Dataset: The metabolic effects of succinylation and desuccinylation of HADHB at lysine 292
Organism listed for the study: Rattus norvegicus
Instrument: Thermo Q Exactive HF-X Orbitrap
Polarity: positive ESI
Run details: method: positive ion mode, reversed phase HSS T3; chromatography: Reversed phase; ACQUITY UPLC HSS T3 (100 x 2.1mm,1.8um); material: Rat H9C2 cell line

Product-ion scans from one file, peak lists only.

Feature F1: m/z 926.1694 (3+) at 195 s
strong (>30%): 521.219 471.255 401.179 365.157 301.050 298.155 286.114 268.105 258.111 226.119 210.089
medium (5-30%): 503.215 467.185 388.152 370.136 297.157 274.109 212.104

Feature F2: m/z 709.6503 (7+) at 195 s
strong (>30%): 916.364 831.407 830.918 822.396 821.916 787.330 769.381 716.284 656.366 585.241 544.200 442.226 424.217 415.163 355.164 344.126
medium (5-30%): 785.388 543.266

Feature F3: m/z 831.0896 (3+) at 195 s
strong (>30%): 950.964 597.313 444.240 301.022 283.140 280.166 266.114 260.162 240.135 230.114 227.101 226.156 226.119 212.104 199.107 195.115 185.094 183.149

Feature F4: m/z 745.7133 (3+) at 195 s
strong (>30%): 2096.623 301.027 295.128 290.098 272.089 240.135 227.101 226.156 226.116 213.085 201.122 199.107 185.093 183.149 169.097 159.077 157.061 155.081

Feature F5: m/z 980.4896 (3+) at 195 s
strong (>30%): 2487.590 1709.810 980.503 496.318 311.173 301.016 226.119 212.104
medium (5-30%): 1063.507 512.017

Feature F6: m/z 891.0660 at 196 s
strong (>30%): 582.774 540.099

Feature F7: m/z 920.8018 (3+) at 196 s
strong (>30%): 340.185 301.033 240.135 226.120 217.084 211.145 198.125
medium (5-30%): 957.450 933.240 441.250 418.185 380.190 323.170 313.150 295.138 254.111 226.156 195.115

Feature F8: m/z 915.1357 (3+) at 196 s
strong (>30%): 1101.582 893.427 323.170 301.022 240.135 227.101 226.120 209.092 199.107 197.129
medium (5-30%): 1102.564 1012.511 969.975 856.943 820.476 252.136 224.103 212.140

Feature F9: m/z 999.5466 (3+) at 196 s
strong (>30%): 325.182 301.050 297.157 226.119
medium (5-30%): 1066.529 916.483 744.568 634.370 538.606 509.292 420.231 392.231 323.170 301.016 284.140 212.140 212.104

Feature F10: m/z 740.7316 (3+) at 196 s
strong (>30%): 226.155 226.119 213.085 185.093 169.097 155.081
medium (5-30%): 857.482 824.451 728.434 725.383 382.244 301.039 270.110 240.135 201.122 200.140 199.107 183.149

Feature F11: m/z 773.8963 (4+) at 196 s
strong (>30%): 941.465 746.404 309.156 303.050 301.022 266.146 240.135 227.104 226.156 226.119 213.089

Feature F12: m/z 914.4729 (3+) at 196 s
strong (>30%): 1102.093 1062.614 893.427 857.455 856.943 820.476 385.262 323.170 305.162 301.044 240.135 227.104 226.119 213.085 209.092 199.107 197.129 195.112
